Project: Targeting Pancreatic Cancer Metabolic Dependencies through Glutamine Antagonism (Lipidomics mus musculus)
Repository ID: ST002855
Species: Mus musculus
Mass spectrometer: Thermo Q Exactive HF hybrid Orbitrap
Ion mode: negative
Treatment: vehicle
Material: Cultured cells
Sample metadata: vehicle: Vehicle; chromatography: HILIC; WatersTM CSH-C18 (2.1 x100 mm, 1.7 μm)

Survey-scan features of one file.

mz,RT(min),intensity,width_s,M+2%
868.6083,13.79,2.7e5,7,-
874.5807,13.79,2.7e5,6,-
860.5638,13.79,1.4e5,6,-
674.5134,13.81,1.9e6,7,9
756.5169,13.81,2.0e5,8,-
826.5976,13.81,1.2e5,7,-
814.5972,13.81,1.1e5,8,-
408.1421,13.81,8.6e4,104,-
724.5293,13.84,4.6e6,7,12
806.5325,13.84,3.6e5,11,-
405.1401,13.84,1.1e5,64,-
915.5980,13.84,8.2e4,7,-
782.5326,13.84,7.8e4,5,-
818.5923,13.88,1.7e7,8,14
750.5447,13.88,3.9e6,8,12
505.3751,13.88,1.8e6,55,5
804.5769,13.88,1.5e6,8,13
700.5293,13.88,1.2e6,8,8
900.5954,13.88,1.0e6,8,19
821.5669,13.88,4.6e5,9,14
794.5479,13.88,4.4e5,8,29
886.5797,13.88,3.6e5,8,-
744.5556,13.88,2.3e5,8,-
409.1406,13.88,2.2e5,348,-
832.5483,13.88,2.1e5,6,-
849.5867,13.88,2.1e5,8,16
699.5169,13.88,1.4e5,8,-
445.3538,13.88,1.3e5,32,-
982.5987,13.88,1.2e5,8,-
760.5292,13.88,1.1e5,8,-
1014.8110,13.88,1.1e5,8,-
968.5818,13.88,9.8e4,8,-
903.5700,13.88,9.5e4,13,-
876.5511,13.88,8.5e4,8,29
597.4741,13.88,7.9e4,8,-
976.5820,13.88,7.3e4,8,-
776.5607,13.91,6.9e5,8,-
463.3281,13.91,6.8e5,36,7
491.3593,13.91,6.5e5,67,6
790.5400,13.91,6.1e5,5,-
